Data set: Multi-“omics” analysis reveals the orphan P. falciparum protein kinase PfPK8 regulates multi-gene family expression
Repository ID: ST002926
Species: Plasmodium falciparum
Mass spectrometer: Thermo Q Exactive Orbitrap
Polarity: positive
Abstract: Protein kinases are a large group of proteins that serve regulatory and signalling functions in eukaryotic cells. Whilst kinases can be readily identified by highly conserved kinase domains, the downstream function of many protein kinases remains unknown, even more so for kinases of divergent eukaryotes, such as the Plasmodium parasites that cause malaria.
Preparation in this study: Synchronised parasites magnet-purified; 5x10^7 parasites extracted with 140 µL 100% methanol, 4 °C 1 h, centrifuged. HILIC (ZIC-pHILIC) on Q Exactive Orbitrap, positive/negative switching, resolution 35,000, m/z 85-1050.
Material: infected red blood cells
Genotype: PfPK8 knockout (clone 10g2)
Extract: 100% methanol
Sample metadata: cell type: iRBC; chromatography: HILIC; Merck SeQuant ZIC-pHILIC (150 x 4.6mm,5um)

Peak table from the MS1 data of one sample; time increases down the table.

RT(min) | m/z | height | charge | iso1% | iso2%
12.76 | 551.062 | 2.0e5 | - | - | -
12.76 | 179.041 | 1.7e5 | - | - | -
12.76 | 605.062 | 1.7e5 | - | - | -
12.76 | 871.077 | 1.6e5 | - | - | -
12.76 | 453.411 | 1.6e5 | - | - | -
12.76 | 213.178 | 1.5e5 | - | - | -
12.76 | 606.062 | 1.3e5 | - | - | -
12.78 | 865.578 | 1.5e5 | - | - | -
12.79 | 876.070 | 1.5e5 | - | - | -
12.81 | 262.129 | 6.1e5 | - | - | -
12.81 | 376.146 | 1.2e5 | - | - | -
12.82 | 100.112 | 1.5e5 | - | - | -
12.82 | 340.192 | 1.4e5 | - | - | -
12.82 | 275.135 | 1.4e5 | - | - | -
12.84 | 462.349 | 1.6e5 | - | - | -
12.84 | 692.521 | 1.4e5 | - | - | -
12.84 | 110.071 | 1.2e5 | - | - | -
12.86 | 212.113 | 9.7e5 | - | - | -
12.86 | 231.098 | 9.3e5 | 1 | 11 | -
12.86 | 178.071 | 7.4e5 | - | - | -
12.86 | 274.092 | 6.1e5 | 1 | 14 | -
12.86 | 123.044 | 5.0e5 | - | - | -
12.86 | 277.103 | 4.8e5 | - | - | -
12.86 | 224.128 | 3.4e5 | - | - | -
12.86 | 119.049 | 3.0e5 | - | - | -
12.86 | 200.113 | 1.5e5 | - | - | -
12.86 | 307.213 | 1.4e5 | - | - | -
12.86 | 141.091 | 1.3e5 | - | - | -
12.87 | 247.093 | 5.4e5 | - | - | -
12.87 | 189.123 | 3.5e5 | - | - | -
12.87 | 395.177 | 3.5e5 | - | - | -
12.87 | 147.044 | 2.8e5 | - | - | -
12.87 | 768.552 | 2.1e5 | 1 | 46 | -
12.87 | 342.129 | 1.9e5 | - | - | -
12.87 | 669.180 | 1.8e5 | 1 | 27 | -
12.87 | 740.520 | 1.7e5 | - | - | -
12.87 | 129.055 | 1.6e5 | - | - | -
12.87 | 265.085 | 1.6e5 | - | - | -
12.87 | 134.045 | 1.6e5 | - | - | -
12.89 | 360.140 | 3.8e5 | 1 | 27 | -
12.89 | 292.103 | 3.6e5 | - | - | -
12.89 | 204.098 | 2.1e5 | - | - | -
12.89 | 116.063 | 1.2e5 | - | - | -
12.89 | 183.078 | 1.2e5 | - | - | -
12.91 | 182.098 | 5.2e5 | - | - | -
12.91 | 182.060 | 2.8e5 | - | - | -
12.91 | 433.168 | 2.5e5 | - | - | -
12.91 | 340.805 | 1.8e5 | - | - | -
12.91 | 183.101 | 1.4e5 | - | - | -
12.91 | 212.068 | 1.3e5 | - | - | -
12.92 | 374.239 | 1.2e6 | 1 | 16 | -
12.92 | 363.155 | 1.0e6 | 1 | 30 | -
12.92 | 400.133 | 2.9e5 | 1 | 25 | -
12.92 | 314.085 | 1.7e5 | - | - | -
12.92 | 339.754 | 1.4e5 | - | - | -
12.92 | 247.129 | 1.3e5 | - | - | -
12.92 | 393.169 | 1.3e5 | - | - | -
12.92 | 348.756 | 1.2e5 | - | - | -
12.92 | 206.139 | 1.2e5 | - | - | -
12.94 | 220.037 | 4.6e5 | - | - | -
12.94 | 147.065 | 2.0e5 | - | - | -
12.94 | 161.081 | 1.8e5 | - | - | -
12.94 | 216.179 | 1.3e5 | - | - | -
12.95 | 204.063 | 1.2e6 | - | - | -
12.95 | 349.118 | 6.5e5 | 1 | 16 | -
12.95 | 375.222 | 3.0e5 | - | - | -
12.95 | 559.225 | 3.0e5 | 1 | 32 | -
12.95 | 473.176 | 2.1e5 | - | - | -
12.95 | 358.161 | 1.4e5 | - | - | -
12.97 | 340.215 | 4.7e5 | 2 | 37 | -
12.97 | 182.064 | 4.0e5 | - | - | -
12.97 | 205.068 | 3.4e5 | - | - | -
12.97 | 226.045 | 2.6e5 | - | - | -
12.97 | 182.095 | 2.5e5 | - | - | -
12.97 | 212.074 | 2.1e5 | - | - | -
12.97 | 474.101 | 1.8e5 | - | - | -
12.97 | 136.043 | 1.8e5 | - | - | -
12.97 | 453.276 | 1.7e5 | - | - | -
12.97 | 143.070 | 1.5e5 | - | - | -
12.97 | 416.106 | 1.4e5 | - | - | -
12.97 | 217.069 | 1.4e5 | - | - | -
12.97 | 419.315 | 1.2e5 | - | - | -
12.98 | 229.155 | 2.2e5 | - | - | -
12.98 | 322.187 | 2.1e5 | - | - | -
12.98 | 476.271 | 1.7e5 | - | - | -
12.98 | 124.039 | 1.2e5 | - | - | -
13.00 | 253.080 | 1.4e5 | - | - | -
13.00 | 215.043 | 1.2e5 | - | - | -
13.02 | 256.082 | 7.2e5 | - | - | -
13.02 | 414.162 | 2.9e5 | - | - | -
13.02 | 159.076 | 2.0e5 | - | - | -
13.02 | 390.213 | 1.3e5 | - | - | -
13.03 | 199.069 | 3.0e5 | - | - | -
13.03 | 340.225 | 2.7e5 | - | - | -
13.03 | 357.213 | 2.0e5 | - | - | -
13.05 | 177.086 | 7.3e5 | - | - | -
13.05 | 193.082 | 1.2e5 | - | - | -
13.07 | 440.262 | 3.3e5 | 1 | 24 | -
13.08 | 230.089 | 3.4e5 | - | - | -
13.08 | 234.077 | 3.0e5 | - | - | -
13.08 | 313.114 | 2.3e5 | - | - | -
13.08 | 666.131 | 2.2e5 | - | - | -
13.08 | 349.767 | 1.6e5 | - | - | -
13.08 | 221.137 | 1.2e5 | - | - | -
13.10 | 434.207 | 1.6e5 | - | - | -
13.12 | 320.091 | 9.0e5 | 1 | 14 | -
13.12 | 358.047 | 1.2e5 | - | - | -
13.13 | 270.120 | 1.2e6 | 1 | 12 | -
13.13 | 220.635 | 4.2e5 | - | - | -
13.13 | 441.201 | 2.8e5 | - | - | -
13.13 | 296.085 | 2.6e5 | - | - | -
13.13 | 252.096 | 2.6e5 | - | - | -
13.13 | 342.073 | 2.4e5 | - | - | -
13.13 | 100.112 | 2.3e5 | - | - | -
13.13 | 665.119 | 2.2e5 | - | - | -
13.13 | 356.755 | 1.3e5 | - | - | -
13.16 | 366.133 | 1.9e5 | - | - | -
13.16 | 378.212 | 1.7e5 | - | - | -
13.16 | 212.068 | 1.2e5 | - | - | -
13.18 | 200.176 | 1.1e6 | 1 | 11 | -
13.18 | 489.267 | 7.1e5 | - | - | -
13.18 | 230.138 | 4.2e5 | - | - | -
13.18 | 129.102 | 3.0e5 | - | - | -
13.18 | 348.774 | 2.6e5 | - | - | -
13.18 | 672.343 | 1.5e5 | 2 | 80 | -
13.18 | 256.645 | 1.5e5 | - | - | -
13.20 | 648.121 | 4.3e5 | 1 | 26 | -
13.22 | 513.126 | 5.6e5 | 1 | 21 | -
13.22 | 245.186 | 3.3e5 | - | - | -
13.22 | 512.283 | 2.3e5 | - | - | -
13.22 | 248.149 | 2.1e5 | - | - | -
13.22 | 114.091 | 1.6e5 | - | - | -
13.22 | 302.565 | 1.4e5 | - | - | -
13.23 | 664.117 | 7.5e5 | - | - | -
13.23 | 518.246 | 4.7e5 | 1 | 24 | -
13.23 | 257.067 | 4.3e5 | 2 | 24 | -
13.23 | 332.562 | 4.2e5 | 2 | 35 | -
13.23 | 263.088 | 3.8e5 | - | - | -
13.23 | 162.113 | 3.3e5 | - | - | -
13.23 | 324.565 | 3.0e5 | 2 | 33 | -
13.23 | 472.251 | 3.0e5 | 1 | 32 | -
13.23 | 340.203 | 2.4e5 | - | - | -
13.23 | 347.249 | 1.9e5 | - | - | -
13.23 | 351.251 | 1.5e5 | - | - | -
13.23 | 540.228 | 1.5e5 | - | - | -
13.23 | 230.082 | 1.3e5 | - | - | -
13.23 | 262.165 | 1.3e5 | - | - | -
13.23 | 257.150 | 1.2e5 | - | - | -
13.28 | 340.225 | 2.4e5 | - | - | -
13.30 | 146.118 | 5.4e5 | - | - | -
13.30 | 160.133 | 4.2e5 | - | - | -
13.30 | 412.304 | 1.4e5 | - | - | -
13.32 | 204.009 | 1.8e5 | - | - | -
13.32 | 276.196 | 1.8e5 | - | - | -
13.32 | 123.040 | 1.4e5 | - | - | -
13.33 | 490.249 | 3.0e5 | - | - | -
13.33 | 188.035 | 2.2e5 | - | - | -
13.33 | 495.102 | 1.4e5 | - | - | -
13.33 | 352.055 | 1.4e5 | - | - | -
13.33 | 308.077 | 1.4e5 | - | - | -
13.33 | 334.260 | 1.3e5 | - | - | -
13.35 | 860.857 | 1.5e5 | 2 | 72 | -
13.37 | 146.980 | 3.8e5 | - | - | -
13.37 | 251.070 | 2.7e5 | - | - | -
13.37 | 255.095 | 2.3e5 | - | - | -
13.37 | 453.411 | 1.5e5 | - | - | -
13.37 | 239.128 | 1.3e5 | - | - | -
13.38 | 275.160 | 2.6e5 | - | - | -
13.38 | 203.053 | 1.6e5 | - | - | -
13.38 | 311.124 | 1.5e5 | - | - | -
13.38 | 768.121 | 1.2e5 | - | - | -
13.38 | 303.068 | 1.2e5 | - | - | -
13.40 | 632.288 | 7.6e5 | 1 | 29 | -
13.40 | 446.261 | 7.1e5 | 1 | 25 | -
13.42 | 340.216 | 3.9e5 | - | - | -
13.42 | 654.271 | 3.3e5 | - | - | -
13.42 | 453.276 | 1.6e5 | - | - | -
13.42 | 670.243 | 1.2e5 | - | - | -
13.43 | 223.634 | 4.8e5 | - | - | -
13.43 | 220.093 | 2.4e5 | - | - | -
13.43 | 331.077 | 2.3e5 | - | - | -
13.43 | 112.051 | 1.6e5 | - | - | -
13.45 | 344.066 | 2.5e5 | - | - | -
13.45 | 180.087 | 2.4e5 | - | - | -
13.45 | 479.271 | 2.4e5 | 1 | 29 | -
13.45 | 327.142 | 2.2e5 | - | - | -
13.45 | 130.966 | 2.0e5 | - | - | -
13.45 | 362.167 | 2.0e5 | - | - | -
13.45 | 474.123 | 1.5e5 | - | - | -
13.45 | 329.244 | 1.3e5 | - | - | -
13.45 | 621.250 | 1.2e5 | - | - | -
13.47 | 198.097 | 2.9e5 | - | - | -
13.47 | 261.119 | 2.7e5 | - | - | -
13.47 | 677.134 | 2.2e5 | - | - | -
13.48 | 348.116 | 4.0e5 | - | - | -
13.48 | 258.181 | 2.1e5 | - | - | -
13.48 | 571.309 | 2.0e5 | - | - | -
13.48 | 314.280 | 1.9e5 | - | - | -
13.48 | 392.034 | 1.7e5 | - | - | -
13.48 | 269.075 | 1.7e5 | - | - | -
13.48 | 133.086 | 1.7e5 | - | - | -
13.48 | 90.055 | 1.6e5 | - | - | -
13.48 | 519.178 | 1.2e5 | - | - | -
13.50 | 655.154 | 5.4e5 | - | - | -
13.50 | 285.241 | 1.4e5 | - | - | -
13.51 | 144.982 | 7.1e5 | - | - | -
13.51 | 97.029 | 3.1e5 | - | - | -
13.51 | 244.174 | 1.5e5 | - | - | -
13.51 | 213.160 | 1.3e5 | - | - | -
13.53 | 348.025 | 8.8e5 | - | - | -
13.53 | 426.048 | 5.6e5 | - | - | -
13.53 | 340.216 | 4.7e5 | 2 | 37 | -
13.53 | 348.106 | 3.8e5 | - | - | -
13.53 | 308.054 | 2.3e5 | - | - | -
13.53 | 371.056 | 2.3e5 | - | - | -
13.53 | 212.074 | 2.1e5 | - | - | -
13.55 | 348.128 | 4.3e5 | - | - | -
13.55 | 348.035 | 4.1e5 | - | - | -
13.55 | 1042.197 | 4.0e5 | 1 | 43 | -
13.55 | 340.315 | 2.2e5 | - | - | -
13.55 | 453.277 | 1.8e5 | - | - | -
13.55 | 656.158 | 1.5e5 | 1 | 28 | -
13.56 | 87.017 | 2.0e5 | - | - | -
13.56 | 220.082 | 1.9e5 | - | - | -
13.56 | 462.349 | 1.5e5 | - | - | -
13.58 | 559.158 | 1.2e6 | 1 | 21 | 5
13.58 | 250.048 | 4.3e5 | - | - | -
13.58 | 596.217 | 3.5e5 | 1 | 40 | -
13.58 | 247.128 | 3.2e5 | - | - | -
13.58 | 193.068 | 3.1e5 | - | - | -
13.58 | 316.150 | 2.9e5 | - | - | -
13.58 | 134.028 | 2.5e5 | - | - | -
13.58 | 481.246 | 2.2e5 | - | - | -
13.58 | 136.056 | 2.1e5 | - | - | -
13.58 | 526.874 | 1.7e5 | - | - | -
13.58 | 1064.173 | 1.6e5 | - | - | -
13.58 | 427.048 | 1.4e5 | - | - | -
13.58 | 98.984 | 1.4e5 | - | - | -
13.59 | 717.115 | 4.8e5 | 1 | 33 | -
13.59 | 386.027 | 3.7e5 | - | - | -
13.59 | 732.192 | 2.7e5 | - | - | -
13.59 | 274.188 | 2.2e5 | - | - | -
13.59 | 409.139 | 1.3e5 | - | - | -
13.61 | 368.145 | 1.8e5 | - | - | -
13.63 | 452.360 | 1.5e5 | - | - | -
13.64 | 481.748 | 1.3e5 | - | - | -
13.64 | 162.076 | 1.2e5 | - | - | -
13.64 | 431.261 | 1.2e5 | - | - | -
13.66 | 490.273 | 4.5e5 | - | - | -
13.66 | 315.059 | 3.5e5 | - | - | -
13.66 | 303.166 | 2.9e5 | - | - | -
13.66 | 222.097 | 1.7e5 | - | - | -
13.66 | 259.093 | 1.3e5 | - | - | -
13.66 | 348.756 | 1.2e5 | - | - | -
13.66 | 413.177 | 1.2e5 | - | - | -
13.67 | 299.085 | 4.4e5 | 1 | 33 | -
13.67 | 407.110 | 2.2e5 | - | - | -
13.67 | 247.104 | 1.9e5 | - | - | -
13.67 | 342.166 | 1.9e5 | - | - | -
13.67 | 534.202 | 1.3e5 | 2 | 49 | -
13.69 | 384.150 | 8.4e5 | - | - | -
13.69 | 100.076 | 7.0e5 | 1 | 6 | -
13.69 | 406.131 | 4.6e5 | 1 | 13 | -
13.69 | 167.034 | 2.6e5 | - | - | -
13.69 | 593.245 | 2.1e5 | - | - | -
13.69 | 401.176 | 1.8e5 | - | - | -
13.69 | 522.278 | 1.5e5 | - | - | -
13.69 | 196.105 | 1.5e5 | - | - | -
13.69 | 226.144 | 1.3e5 | - | - | -
13.69 | 430.230 | 1.2e5 | - | - | -
13.71 | 214.091 | 1.2e6 | 1 | 8 | -
13.71 | 422.107 | 2.3e5 | - | - | -
13.71 | 340.805 | 1.8e5 | - | - | -
13.71 | 248.077 | 1.6e5 | - | - | -
13.71 | 212.078 | 1.5e5 | - | - | -
13.71 | 217.069 | 1.4e5 | - | - | -
13.71 | 453.412 | 1.4e5 | - | - | -
13.71 | 339.754 | 1.3e5 | - | - | -
13.72 | 340.225 | 2.8e5 | - | - | -
13.72 | 566.219 | 2.5e5 | - | - | -
13.72 | 479.199 | 2.2e5 | - | - | -
13.72 | 230.066 | 2.2e5 | - | - | -
13.74 | 219.048 | 7.2e5 | 1 | 9 | -
13.74 | 197.066 | 1.3e5 | - | - | -
13.74 | 85.064 | 1.2e5 | - | - | -
13.75 | 179.055 | 4.3e5 | - | - | -
13.75 | 290.172 | 3.4e5 | 1 | 10 | -
13.75 | 457.269 | 1.4e5 | - | - | -
13.75 | 133.050 | 1.4e5 | - | - | -
13.77 | 268.164 | 2.0e5 | - | - | -
13.79 | 235.022 | 2.1e5 | - | - | -
13.79 | 155.043 | 1.4e5 | - | - | -
13.80 | 212.112 | 8.5e5 | - | - | -
13.80 | 247.185 | 8.1e5 | - | - | -
13.80 | 133.061 | 7.0e5 | - | - | -
13.80 | 183.086 | 5.8e5 | - | - | -
13.80 | 190.071 | 4.8e5 | - | - | -
13.80 | 170.042 | 3.5e5 | - | - | -
13.80 | 100.112 | 2.5e5 | - | - | -
13.80 | 146.165 | 2.4e5 | - | - | -
13.80 | 205.068 | 2.4e5 | - | - | -
13.80 | 129.055 | 2.3e5 | - | - | -
13.80 | 130.966 | 2.1e5 | - | - | -
13.80 | 147.065 | 2.0e5 | - | - | -
13.80 | 215.619 | 2.0e5 | - | - | -
13.80 | 255.059 | 1.7e5 | - | - | -
13.80 | 168.077 | 1.7e5 | - | - | -
13.80 | 205.082 | 1.4e5 | - | - | -
13.80 | 768.552 | 1.3e5 | - | - | -
13.80 | 569.193 | 1.2e5 | - | - | -
13.82 | 233.077 | 1.3e6 | 1 | 22 | -
13.82 | 235.689 | 4.0e5 | - | - | -
13.82 | 547.211 | 2.1e5 | - | - | -
13.82 | 335.064 | 1.6e5 | - | - | -
13.82 | 204.098 | 1.3e5 | - | - | -
13.84 | 508.261 | 2.9e5 | - | - | -
13.84 | 544.236 | 1.9e5 | - | - | -
13.84 | 148.070 | 1.8e5 | - | - | -
13.84 | 553.265 | 1.8e5 | - | - | -
13.84 | 380.130 | 1.2e5 | - | - | -
13.85 | 285.070 | 6.6e5 | 1 | 12 | -
13.85 | 301.043 | 4.2e5 | - | - | -
13.85 | 200.113 | 1.4e5 | - | - | -
13.85 | 150.065 | 1.2e5 | - | - | -
13.87 | 361.208 | 3.2e5 | 1 | 31 | -
13.87 | 452.360 | 1.5e5 | - | - | -
13.87 | 400.138 | 1.2e5 | - | - | -
13.87 | 297.108 | 1.2e5 | - | - | -
13.88 | 686.098 | 9.0e5 | 1 | 30 | -
13.88 | 702.070 | 1.6e5 | - | - | -
13.88 | 366.150 | 1.2e5 | - | - | -
13.90 | 410.141 | 9.9e5 | - | - | -
13.90 | 675.106 | 6.8e5 | 2 | 64 | -
13.90 | 340.304 | 4.1e5 | - | - | -
13.90 | 304.114 | 4.0e5 | - | - | -
13.90 | 253.085 | 3.9e5 | - | - | -
13.90 | 412.138 | 3.9e5 | - | - | -
13.90 | 148.073 | 2.3e5 | - | - | -
13.90 | 150.027 | 1.5e5 | - | - | -
13.90 | 148.040 | 1.5e5 | - | - | -
13.90 | 1015.147 | 1.5e5 | - | - | -
13.91 | 134.045 | 9.8e5 | - | - | -
13.91 | 249.108 | 5.0e5 | - | - | -
13.91 | 664.210 | 4.6e5 | - | - | -
13.91 | 1006.660 | 4.0e5 | 2 | 81 | -
13.91 | 245.077 | 3.1e5 | - | - | -
13.91 | 148.048 | 2.8e5 | - | - | -
13.91 | 828.647 | 2.7e5 | - | - | -
13.91 | 235.634 | 2.7e5 | - | - | -
13.91 | 111.044 | 2.7e5 | - | - | -
13.91 | 194.118 | 2.6e5 | - | - | -
13.91 | 212.074 | 2.6e5 | - | - | -
13.91 | 1160.700 | 2.0e5 | - | - | -
13.91 | 347.249 | 1.7e5 | - | - | -
13.91 | 358.233 | 1.4e5 | - | - | -
13.91 | 165.076 | 1.4e5 | - | - | -
13.91 | 683.088 | 1.3e5 | - | - | -
13.91 | 148.077 | 1.2e5 | - | - | -
13.93 | 995.672 | 7.9e5 | 2 | 73 | -
13.93 | 966.176 | 3.8e5 | 1 | 36 | -
13.93 | 166.027 | 1.5e5 | - | - | -
13.93 | 320.094 | 1.5e5 | - | - | -
13.95 | 570.171 | 4.7e5 | 1 | 15 | -
13.95 | 348.773 | 2.1e5 | - | - | -
13.95 | 454.847 | 1.7e5 | - | - | -
13.96 | 342.141 | 5.7e5 | - | - | -
13.96 | 356.255 | 3.8e5 | - | - | -
13.96 | 289.164 | 3.5e5 | - | - | -
13.96 | 124.059 | 1.6e5 | - | - | -
13.96 | 610.151 | 1.6e5 | - | - | -
13.98 | 303.068 | 1.2e6 | 1 | 9 | -
13.98 | 267.098 | 7.1e5 | - | - | -
13.98 | 332.529 | 6.5e5 | - | - | -
13.98 | 1149.713 | 6.5e5 | 2 | 76 | -
13.98 | 372.269 | 2.3e5 | - | - | -
13.98 | 829.149 | 2.1e5 | 2 | 99 | -
13.98 | 462.349 | 2.1e5 | - | - | -
13.98 | 333.106 | 1.4e5 | - | - | -
14.01 | 136.062 | 1.0e6 | - | - | -
14.01 | 308.023 | 4.4e5 | - | - | -
14.01 | 355.659 | 3.4e5 | - | - | -
14.01 | 529.063 | 2.2e5 | - | - | -
14.01 | 136.057 | 2.1e5 | - | - | -
14.01 | 97.025 | 1.2e5 | - | - | -
14.03 | 1149.214 | 8.2e5 | 1 | 60 | -
14.06 | 290.081 | 4.5e5 | - | - | -
14.07 | 291.065 | 8.9e5 | - | - | -
14.07 | 497.199 | 7.5e5 | 1 | 36 | -
14.07 | 1124.741 | 5.1e5 | 2 | 89 | -
14.07 | 97.029 | 3.6e5 | - | - | -
14.07 | 247.140 | 3.4e5 | - | - | -
14.07 | 230.079 | 2.2e5 | - | - | -
14.09 | 233.059 | 1.2e6 | - | - | -
14.09 | 332.520 | 9.0e5 | - | - | -
14.09 | 710.310 | 6.3e5 | 1 | 40 | -
14.09 | 971.700 | 6.1e5 | - | - | -
14.09 | 245.629 | 3.8e5 | - | - | -
14.09 | 151.096 | 3.7e5 | - | - | -
14.09 | 425.167 | 3.2e5 | - | - | -
14.09 | 234.134 | 3.1e5 | - | - | -
